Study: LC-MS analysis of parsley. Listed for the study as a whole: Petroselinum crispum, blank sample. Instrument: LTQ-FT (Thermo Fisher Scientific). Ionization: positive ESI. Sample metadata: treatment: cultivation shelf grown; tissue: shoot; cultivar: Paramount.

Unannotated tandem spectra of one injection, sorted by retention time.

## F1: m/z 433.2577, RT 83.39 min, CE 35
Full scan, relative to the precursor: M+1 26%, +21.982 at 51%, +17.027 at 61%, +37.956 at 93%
415.078 | 219; 269.026 | 311; 251.144 | 999; 233.125 | 244; 215.198 | 250; 169.096 | 22; 165.048 | 28; 154.978 | 25; 151.141 | 27; 146.954 | 83; 137.047 | 20; 135.143 | 24

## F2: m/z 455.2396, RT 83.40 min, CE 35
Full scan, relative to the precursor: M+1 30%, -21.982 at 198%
437.226 | 229; 436.230 | 708; 314.377 | 94; 313.332 | 351; 291.252 | 999; 187.076 | 34

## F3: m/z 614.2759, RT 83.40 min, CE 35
596.353 | 730; 595.363 | 999; 592.272 | 147; 581.838 | 431; 579.393 | 177; 578.547 | 185; 577.237 | 240; 570.609 | 213; 569.411 | 276; 568.399 | 313; 551.015 | 147; 541.910 | 175; 539.433 | 166; 524.804 | 180; 515.489 | 409; 499.611 | 315; 497.530 | 154; 494.189 | 145; 471.371 | 141; 464.995 | 313; 463.414 | 189; 451.384 | 148; 444.732 | 173; 425.430 | 166; 404.935 | 193; 401.245 | 222; 351.143 | 142; 305.082 | 243

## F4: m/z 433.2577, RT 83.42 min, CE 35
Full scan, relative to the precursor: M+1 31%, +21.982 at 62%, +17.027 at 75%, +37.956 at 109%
415.140 | 200; 269.156 | 275; 251.183 | 999; 233.179 | 260; 215.250 | 223; 169.195 | 22; 165.084 | 29; 155.022 | 22; 151.151 | 22; 147.103 | 64; 135.113 | 24

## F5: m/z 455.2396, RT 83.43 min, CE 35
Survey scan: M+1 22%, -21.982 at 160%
437.209 | 267; 436.197 | 872; 393.150 | 23; 314.302 | 196; 313.309 | 451; 291.205 | 999; 187.035 | 21

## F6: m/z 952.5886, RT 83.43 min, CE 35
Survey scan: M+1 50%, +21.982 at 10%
935.411 | 373; 934.346 | 999; 920.191 | 248; 917.445 | 142; 911.415 | 133; 900.576 | 164; 898.488 | 464; 892.199 | 126; 788.483 | 571; 758.018 | 200; 726.809 | 181; 720.567 | 130; 700.045 | 172; 699.135 | 155; 658.385 | 246; 641.516 | 214; 637.508 | 270; 633.160 | 194; 605.221 | 158; 541.352 | 132; 540.386 | 135; 538.771 | 320; 519.497 | 168; 515.545 | 140; 484.151 | 151; 482.087 | 187; 470.180 | 137; 332.071 | 376

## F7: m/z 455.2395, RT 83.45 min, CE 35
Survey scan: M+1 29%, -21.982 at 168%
437.332 | 166; 436.217 | 999; 393.116 | 33; 314.388 | 117; 313.314 | 477; 291.259 | 813; 187.095 | 26

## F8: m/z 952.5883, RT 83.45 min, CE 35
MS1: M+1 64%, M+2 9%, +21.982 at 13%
943.720 | 416; 935.966 | 441; 934.720 | 999; 924.808 | 292; 916.053 | 319; 909.556 | 468; 898.545 | 253; 881.645 | 268; 867.770 | 254; 836.751 | 238; 814.850 | 506; 800.744 | 335; 799.942 | 275; 770.539 | 345; 742.304 | 362; 723.777 | 239; 718.400 | 237; 683.689 | 238; 667.347 | 266; 642.356 | 260; 637.412 | 255; 626.956 | 326; 556.138 | 242; 536.224 | 337; 503.116 | 427; 484.346 | 290; 442.303 | 284; 274.034 | 244

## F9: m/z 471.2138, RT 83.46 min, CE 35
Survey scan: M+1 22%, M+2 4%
463.395 | 38; 455.230 | 21; 454.364 | 154; 453.299 | 250; 436.194 | 24; 433.443 | 20; 431.176 | 71; 427.973 | 81; 427.167 | 22; 426.255 | 32; 425.520 | 30; 409.147 | 32; 398.307 | 22; 373.338 | 61; 359.287 | 72; 352.134 | 22; 337.319 | 34; 328.385 | 20; 325.029 | 21; 324.298 | 25; 320.972 | 26; 308.301 | 307; 307.185 | 999; 219.128 | 24; 218.145 | 21

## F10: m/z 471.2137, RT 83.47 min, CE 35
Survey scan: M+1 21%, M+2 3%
453.448 | 93; 452.307 | 42; 443.778 | 27; 430.220 | 53; 429.455 | 24; 421.221 | 29; 337.140 | 23; 307.278 | 999; 218.031 | 22

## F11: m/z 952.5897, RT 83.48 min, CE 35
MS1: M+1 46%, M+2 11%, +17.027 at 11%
937.161 | 680; 935.691 | 836; 934.238 | 931; 933.459 | 999; 917.611 | 311; 914.129 | 368; 908.638 | 611; 902.569 | 285; 898.876 | 405; 879.490 | 353; 877.259 | 337; 854.398 | 563; 842.020 | 424; 792.389 | 526; 788.404 | 459; 782.510 | 398; 760.303 | 504; 745.590 | 288; 713.820 | 323; 699.587 | 409; 697.727 | 699; 696.373 | 563; 599.399 | 563; 571.610 | 479; 517.596 | 568; 481.364 | 288; 389.352 | 418; 361.088 | 377

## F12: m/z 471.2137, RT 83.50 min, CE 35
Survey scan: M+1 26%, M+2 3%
453.217 | 81; 452.332 | 52; 447.511 | 23; 435.377 | 23; 430.126 | 29; 425.291 | 24; 359.326 | 31; 337.392 | 29; 327.732 | 31; 307.273 | 999

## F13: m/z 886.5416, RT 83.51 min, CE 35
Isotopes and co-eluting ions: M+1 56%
870.587 | 308; 869.272 | 317; 868.562 | 999; 867.663 | 979; 856.182 | 759; 843.737 | 406; 827.205 | 340; 825.409 | 407; 824.705 | 520; 811.605 | 327; 798.054 | 366; 783.667 | 314; 771.586 | 419; 759.366 | 299; 753.763 | 508; 752.375 | 840; 729.543 | 253; 724.488 | 551; 723.487 | 420; 714.796 | 283; 689.588 | 261; 667.585 | 482; 659.630 | 573; 482.402 | 449; 454.143 | 265; 446.325 | 271; 442.200 | 364; 403.364 | 459

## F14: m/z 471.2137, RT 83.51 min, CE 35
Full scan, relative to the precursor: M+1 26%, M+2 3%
454.333 | 74; 453.362 | 91; 431.056 | 48; 430.124 | 27; 425.370 | 26; 379.189 | 37; 359.295 | 49; 324.892 | 22; 324.252 | 27; 308.311 | 182; 307.211 | 999; 299.044 | 22

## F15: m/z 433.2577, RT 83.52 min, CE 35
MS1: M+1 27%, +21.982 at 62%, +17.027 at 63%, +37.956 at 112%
416.254 | 297; 415.425 | 224; 414.664 | 25; 405.401 | 22; 403.653 | 30; 402.195 | 23; 388.154 | 25; 386.006 | 29; 379.203 | 21; 351.315 | 21; 313.243 | 34; 299.351 | 26; 270.095 | 303; 268.954 | 220; 252.215 | 999; 251.120 | 825; 234.177 | 168; 233.173 | 207; 216.150 | 242; 215.185 | 156; 195.141 | 37; 166.019 | 21; 165.014 | 55; 155.021 | 44; 148.051 | 23; 146.959 | 123; 137.091 | 37

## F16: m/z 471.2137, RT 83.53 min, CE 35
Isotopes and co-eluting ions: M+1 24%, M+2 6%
453.312 | 69; 452.369 | 48; 430.354 | 20; 411.064 | 30; 359.163 | 37; 337.829 | 22; 307.286 | 999; 288.197 | 24; 217.875 | 31

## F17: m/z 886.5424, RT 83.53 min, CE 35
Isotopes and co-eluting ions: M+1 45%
868.623 | 492; 867.684 | 999; 857.765 | 278; 850.534 | 227; 849.561 | 263; 840.874 | 300; 839.271 | 665; 825.758 | 951; 793.749 | 261; 762.428 | 234; 752.443 | 440; 751.465 | 380; 734.587 | 453; 731.575 | 257; 729.624 | 276; 724.441 | 520; 723.227 | 509; 685.663 | 486; 658.463 | 489; 640.320 | 242; 612.935 | 251; 605.391 | 380; 572.534 | 539; 544.669 | 341; 499.375 | 231; 454.354 | 380; 429.259 | 431; 263.178 | 312

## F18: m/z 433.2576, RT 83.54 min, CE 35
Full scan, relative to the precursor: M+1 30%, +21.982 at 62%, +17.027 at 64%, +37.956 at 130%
416.196 | 280; 415.204 | 289; 401.299 | 22; 398.927 | 23; 351.069 | 24; 313.367 | 31; 270.188 | 188; 269.044 | 319; 252.208 | 653; 251.119 | 999; 234.206 | 169; 233.157 | 228; 216.190 | 135; 215.101 | 180; 195.229 | 33; 169.030 | 28; 165.117 | 45; 155.032 | 48; 148.010 | 34; 147.095 | 71; 135.170 | 20

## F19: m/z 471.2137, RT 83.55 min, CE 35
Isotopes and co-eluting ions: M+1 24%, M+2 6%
457.142 | 22; 455.267 | 38; 454.466 | 102; 453.391 | 95; 449.910 | 35; 447.665 | 20; 430.992 | 84; 427.370 | 23; 359.265 | 81; 337.409 | 29; 324.351 | 27; 308.196 | 407; 307.207 | 999

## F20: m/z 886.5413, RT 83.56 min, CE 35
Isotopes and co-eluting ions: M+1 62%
868.735 | 374; 867.757 | 999; 862.968 | 201; 850.596 | 236; 849.098 | 306; 843.510 | 186; 841.540 | 261; 832.863 | 240; 828.338 | 185; 825.566 | 270; 824.768 | 212; 824.144 | 262; 806.351 | 175; 802.872 | 176; 758.398 | 254; 757.615 | 171; 752.646 | 602; 735.501 | 305; 734.450 | 237; 724.345 | 278; 723.260 | 447; 701.750 | 175; 687.265 | 231; 629.002 | 170; 585.982 | 281; 494.504 | 244; 351.279 | 194; 337.229 | 236

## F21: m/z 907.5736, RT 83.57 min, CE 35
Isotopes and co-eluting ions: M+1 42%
889.680 | 89; 888.854 | 139; 877.203 | 21; 870.759 | 28; 860.582 | 29; 849.629 | 28; 848.629 | 23; 846.876 | 27; 842.220 | 89; 807.971 | 47; 786.032 | 20; 743.154 | 23; 637.635 | 31; 594.581 | 26; 583.665 | 28; 576.222 | 48; 514.357 | 129; 496.074 | 20; 473.421 | 26; 472.332 | 27; 454.288 | 999; 436.214 | 139; 412.492 | 23; 350.287 | 37; 313.263 | 173

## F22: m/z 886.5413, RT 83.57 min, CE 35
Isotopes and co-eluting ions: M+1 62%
869.399 | 308; 868.414 | 117; 859.728 | 179; 856.948 | 143; 850.741 | 146; 825.425 | 136; 799.582 | 89; 783.199 | 124; 773.624 | 94; 756.318 | 100; 753.725 | 424; 752.324 | 496; 749.645 | 83; 743.433 | 112; 735.766 | 116; 703.421 | 99; 702.518 | 195; 699.448 | 94; 695.740 | 111; 688.319 | 140; 687.542 | 94; 614.206 | 94; 592.213 | 83; 533.004 | 81; 491.543 | 184; 455.323 | 130; 454.236 | 999; 340.198 | 93

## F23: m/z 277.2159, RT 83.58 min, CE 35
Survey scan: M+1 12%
259.228 | 560; 241.273 | 381; 235.220 | 235; 231.236 | 138; 221.121 | 233; 217.109 | 95; 213.194 | 116; 207.199 | 207; 199.241 | 74; 195.093 | 234; 189.164 | 100; 185.142 | 89; 181.117 | 197; 177.081 | 130; 175.035 | 140; 173.160 | 89; 167.029 | 96; 163.067 | 509; 161.046 | 195; 158.987 | 145; 149.055 | 999; 147.077 | 131; 135.055 | 854; 121.085 | 425; 106.934 | 254; 95.073 | 139; 93.036 | 156; 91.002 | 73

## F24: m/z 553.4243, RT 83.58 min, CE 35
535.523 | 999; 525.395 | 45; 517.471 | 795; 507.332 | 219; 499.474 | 127; 497.474 | 56; 483.424 | 75; 461.414 | 50; 447.513 | 101; 429.393 | 49; 425.418 | 56; 421.436 | 46; 417.441 | 51; 411.439 | 85; 405.369 | 57; 397.463 | 54; 393.416 | 59; 391.402 | 48; 383.305 | 95; 379.355 | 63; 369.355 | 79; 365.210 | 54; 363.362 | 54; 357.322 | 51; 299.316 | 50; 223.212 | 44; 213.216 | 44; 209.177 | 46

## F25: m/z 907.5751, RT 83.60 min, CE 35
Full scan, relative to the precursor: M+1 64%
890.325 | 27; 889.494 | 75; 888.264 | 56; 852.959 | 21; 808.423 | 22; 745.643 | 25; 742.564 | 20; 657.544 | 20; 635.980 | 21; 629.626 | 47; 594.385 | 28; 515.467 | 23; 514.317 | 91; 454.179 | 999; 436.215 | 172; 393.377 | 36; 350.366 | 41; 313.269 | 258

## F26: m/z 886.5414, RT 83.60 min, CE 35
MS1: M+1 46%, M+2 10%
869.560 | 692; 868.595 | 453; 851.735 | 298; 843.702 | 205; 841.629 | 198; 825.912 | 595; 813.184 | 219; 787.302 | 242; 784.818 | 650; 773.448 | 243; 753.571 | 267; 752.359 | 493; 739.664 | 294; 738.747 | 269; 735.592 | 999; 734.538 | 307; 731.494 | 294; 716.969 | 173; 714.741 | 432; 712.776 | 223; 705.033 | 201; 619.279 | 283; 607.425 | 330; 525.631 | 246; 454.723 | 356; 454.052 | 888; 436.353 | 209; 307.318 | 343

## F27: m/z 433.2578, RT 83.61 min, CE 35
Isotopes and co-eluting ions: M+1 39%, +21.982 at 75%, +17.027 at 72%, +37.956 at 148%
416.455 | 460; 415.653 | 512; 402.387 | 97; 388.302 | 106; 378.162 | 47; 376.443 | 51; 375.231 | 62; 374.156 | 49; 351.255 | 57; 341.659 | 61; 336.411 | 56; 327.869 | 39; 313.361 | 53; 300.181 | 43; 270.071 | 305; 269.064 | 455; 252.207 | 999; 251.187 | 909; 234.164 | 252; 233.255 | 188; 216.157 | 239; 215.153 | 207; 179.138 | 39; 167.176 | 57; 155.144 | 42; 148.149 | 48; 146.845 | 57; 135.914 | 74

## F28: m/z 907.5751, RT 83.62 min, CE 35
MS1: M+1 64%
455.092 | 48; 454.195 | 999; 436.159 | 212; 393.012 | 28; 313.317 | 282; 282.343 | 27

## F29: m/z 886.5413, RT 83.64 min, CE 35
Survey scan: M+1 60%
870.965 | 72; 869.657 | 166; 868.919 | 184; 859.358 | 74; 851.402 | 79; 844.015 | 76; 825.476 | 87; 822.206 | 92; 813.481 | 80; 811.586 | 81; 796.833 | 80; 753.447 | 72; 745.931 | 93; 739.538 | 72; 735.637 | 102; 734.480 | 78; 705.545 | 102; 703.508 | 67; 625.653 | 69; 605.841 | 65; 588.732 | 114; 575.494 | 120; 529.564 | 69; 455.332 | 72; 454.255 | 999; 436.252 | 71; 387.709 | 78; 313.264 | 232

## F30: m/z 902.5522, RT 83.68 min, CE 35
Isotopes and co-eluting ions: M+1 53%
884.463 | 999; 883.653 | 175; 882.744 | 312; 861.612 | 130; 858.466 | 80; 857.785 | 99; 855.626 | 133; 841.911 | 86; 841.260 | 298; 840.017 | 276; 823.572 | 239; 773.127 | 139; 767.687 | 92; 762.890 | 167; 750.363 | 200; 737.421 | 147; 638.437 | 85; 621.498 | 88; 619.716 | 89; 608.704 | 98; 582.401 | 152; 573.637 | 200; 560.203 | 150; 534.223 | 84; 493.429 | 81; 467.718 | 105; 303.372 | 135; 269.989 | 129

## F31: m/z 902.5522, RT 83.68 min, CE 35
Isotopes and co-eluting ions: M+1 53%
885.607 | 469; 884.574 | 133; 873.016 | 163; 872.068 | 173; 867.394 | 324; 863.862 | 188; 859.651 | 177; 842.547 | 619; 841.396 | 999; 829.422 | 226; 780.738 | 204; 777.553 | 105; 735.813 | 105; 733.440 | 147; 729.228 | 98; 722.929 | 90; 696.476 | 76; 681.655 | 121; 671.204 | 99; 591.568 | 120; 590.307 | 101; 560.499 | 165; 471.407 | 422; 454.383 | 356; 441.417 | 98; 307.134 | 189; 289.247 | 97; 271.020 | 97

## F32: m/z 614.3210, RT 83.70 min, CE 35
597.505 | 349; 596.385 | 659; 595.444 | 999; 583.835 | 273; 582.557 | 114; 577.687 | 266; 569.695 | 191; 555.508 | 159; 554.502 | 147; 552.716 | 234; 551.572 | 196; 539.433 | 113; 515.341 | 130; 513.510 | 180; 508.307 | 149; 500.500 | 125; 467.442 | 116; 463.495 | 166; 423.289 | 167; 389.251 | 120; 371.166 | 127; 369.289 | 119; 358.941 | 115; 353.255 | 130; 350.005 | 150; 328.073 | 313; 307.310 | 188; 283.332 | 114

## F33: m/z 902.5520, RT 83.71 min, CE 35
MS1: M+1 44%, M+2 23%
884.482 | 191; 883.539 | 241; 858.298 | 79; 856.574 | 100; 855.883 | 216; 852.026 | 102; 842.213 | 171; 841.386 | 999; 823.353 | 183; 801.819 | 73; 790.587 | 77; 774.959 | 117; 767.563 | 254; 747.317 | 120; 745.468 | 96; 740.049 | 130; 720.076 | 96; 702.709 | 88; 658.677 | 133; 644.581 | 97; 606.143 | 121; 573.502 | 139; 559.268 | 130; 516.747 | 111; 508.339 | 148; 493.578 | 160; 471.356 | 125; 425.210 | 201

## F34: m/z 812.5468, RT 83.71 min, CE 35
794.383 | 999; 789.017 | 225; 778.365 | 87; 768.638 | 94; 755.252 | 161; 736.597 | 89; 732.976 | 204; 714.808 | 183; 696.642 | 86; 675.903 | 163; 599.706 | 104; 585.580 | 115; 578.598 | 179; 575.482 | 256; 568.303 | 169; 566.879 | 101; 541.075 | 97; 535.089 | 135; 522.235 | 91; 521.284 | 177; 518.198 | 205; 506.211 | 153; 499.498 | 139; 495.375 | 95; 485.582 | 118; 476.291 | 88; 443.448 | 88; 398.264 | 107

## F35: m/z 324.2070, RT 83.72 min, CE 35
306.197 | 21; 268.212 | 999; 212.160 | 30

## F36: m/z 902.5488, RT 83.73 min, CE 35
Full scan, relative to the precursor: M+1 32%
884.611 | 999; 883.667 | 862; 870.129 | 321; 859.831 | 144; 841.299 | 709; 832.884 | 133; 815.175 | 305; 798.327 | 132; 786.741 | 247; 785.262 | 243; 779.610 | 293; 767.320 | 150; 752.784 | 425; 737.451 | 148; 733.634 | 191; 732.574 | 142; 712.554 | 163; 669.497 | 290; 663.194 | 133; 661.645 | 169; 618.601 | 250; 607.070 | 138; 602.136 | 133; 589.196 | 295; 543.496 | 224; 491.586 | 160; 470.296 | 178; 433.478 | 157

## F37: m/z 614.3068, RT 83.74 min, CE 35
598.120 | 339; 597.358 | 348; 596.524 | 961; 595.431 | 999; 581.399 | 289; 579.345 | 154; 578.572 | 137; 577.622 | 142; 573.192 | 260; 568.253 | 279; 563.157 | 263; 553.632 | 410; 515.356 | 226; 514.540 | 194; 497.490 | 177; 479.486 | 165; 467.412 | 174; 462.245 | 254; 403.288 | 159; 358.190 | 140; 357.290 | 163; 355.163 | 219; 345.370 | 136; 328.330 | 263; 322.250 | 148; 317.332 | 152; 269.251 | 173; 237.282 | 143

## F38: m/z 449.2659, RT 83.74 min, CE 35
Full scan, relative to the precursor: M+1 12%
440.017 | 48; 432.210 | 24; 431.341 | 645; 421.319 | 20; 413.273 | 55; 412.426 | 28; 403.438 | 40; 391.161 | 35; 375.414 | 32; 361.254 | 23; 351.317 | 48; 337.368 | 999; 336.705 | 63; 315.106 | 21; 312.083 | 27; 263.189 | 47; 245.261 | 67; 169.102 | 69

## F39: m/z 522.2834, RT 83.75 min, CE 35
504.377 | 260; 503.429 | 999; 337.317 | 849; 185.096 | 96; 184.069 | 246

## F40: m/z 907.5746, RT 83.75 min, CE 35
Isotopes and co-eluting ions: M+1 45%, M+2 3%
891.766 | 65; 891.091 | 104; 889.863 | 31; 887.299 | 32; 880.521 | 27; 849.636 | 22; 844.728 | 51; 789.604 | 25; 681.628 | 116; 592.605 | 21; 493.558 | 23; 456.305 | 37; 455.320 | 921; 454.216 | 999; 437.167 | 172; 436.125 | 169; 393.270 | 29; 337.310 | 22; 314.387 | 226; 313.280 | 227

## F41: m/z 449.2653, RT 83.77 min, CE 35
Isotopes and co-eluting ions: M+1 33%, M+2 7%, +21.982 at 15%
440.336 | 52; 431.379 | 573; 430.497 | 300; 421.192 | 36; 419.741 | 39; 413.214 | 66; 407.196 | 32; 403.309 | 34; 393.275 | 25; 391.127 | 46; 389.263 | 20; 387.243 | 20; 375.304 | 35; 361.232 | 33; 351.391 | 56; 339.072 | 33; 337.410 | 999; 284.840 | 21; 263.249 | 82; 245.193 | 51; 169.083 | 67

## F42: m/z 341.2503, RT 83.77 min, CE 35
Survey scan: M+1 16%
323.241 | 999; 305.274 | 25; 247.237 | 45; 231.105 | 30; 189.151 | 20; 174.999 | 22; 161.131 | 30; 149.048 | 24; 135.017 | 30; 121.022 | 28

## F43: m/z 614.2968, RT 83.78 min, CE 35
596.493 | 398; 595.400 | 999; 585.376 | 83; 581.414 | 133; 577.772 | 237; 568.687 | 176; 567.524 | 84; 554.657 | 150; 553.463 | 139; 542.934 | 124; 541.583 | 129; 539.439 | 227; 537.627 | 166; 532.369 | 74; 514.353 | 82; 485.725 | 78; 483.318 | 75; 465.288 | 81; 441.452 | 117; 429.289 | 84; 426.224 | 90; 416.237 | 92; 409.271 | 79; 383.255 | 137; 352.938 | 73; 301.341 | 165; 277.235 | 84; 267.228 | 73

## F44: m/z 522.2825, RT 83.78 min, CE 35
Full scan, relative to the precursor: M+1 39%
504.502 | 333; 503.448 | 999; 337.320 | 974; 185.036 | 87; 184.046 | 259

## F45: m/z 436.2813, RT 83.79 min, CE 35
427.673 | 137; 419.085 | 82; 418.329 | 604; 417.187 | 389; 404.288 | 44; 400.449 | 60; 394.672 | 42; 393.074 | 999; 392.174 | 52; 391.308 | 129; 390.216 | 108; 378.285 | 60; 377.292 | 140; 363.258 | 68; 361.263 | 42; 356.943 | 52; 354.358 | 43; 333.258 | 87; 332.067 | 62; 321.062 | 51; 307.241 | 40; 287.224 | 41; 274.283 | 55; 269.234 | 44; 226.963 | 49; 208.986 | 48; 195.022 | 52; 143.175 | 41

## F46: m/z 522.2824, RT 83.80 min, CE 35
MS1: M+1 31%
504.412 | 227; 503.422 | 715; 337.362 | 999; 185.001 | 76; 184.115 | 205

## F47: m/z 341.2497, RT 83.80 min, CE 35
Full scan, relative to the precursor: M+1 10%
323.274 | 999; 305.312 | 27; 247.305 | 55; 160.993 | 21; 135.066 | 38; 121.103 | 35

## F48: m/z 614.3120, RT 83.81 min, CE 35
596.482 | 651; 595.397 | 999; 585.423 | 209; 582.748 | 210; 581.511 | 175; 577.630 | 360; 572.931 | 172; 568.752 | 157; 555.515 | 232; 553.401 | 369; 549.477 | 178; 522.376 | 201; 515.257 | 441; 486.082 | 239; 477.137 | 226; 474.667 | 250; 454.416 | 340; 445.114 | 166; 432.347 | 300; 430.258 | 174; 425.401 | 354; 420.000 | 177; 399.276 | 189; 392.912 | 166; 355.163 | 194; 328.153 | 195; 295.334 | 167; 209.171 | 208

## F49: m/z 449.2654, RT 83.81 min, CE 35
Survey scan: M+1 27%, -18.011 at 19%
431.291 | 662; 413.303 | 62; 403.361 | 22; 389.079 | 24; 361.368 | 21; 358.362 | 23; 351.349 | 23; 337.287 | 999; 307.338 | 21; 297.364 | 20; 263.204 | 71; 245.189 | 48; 187.067 | 34; 168.987 | 103

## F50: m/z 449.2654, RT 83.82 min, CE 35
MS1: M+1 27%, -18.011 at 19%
433.103 | 999; 432.408 | 498; 431.237 | 103; 415.053 | 22; 338.393 | 217; 337.243 | 58; 269.117 | 111; 251.109 | 36; 169.023 | 45

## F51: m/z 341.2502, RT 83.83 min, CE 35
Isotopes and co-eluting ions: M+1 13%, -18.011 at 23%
323.256 | 999; 305.266 | 24; 247.189 | 50; 231.242 | 23; 174.973 | 24; 161.052 | 24; 149.012 | 25; 135.094 | 45; 121.025 | 25; 109.012 | 25
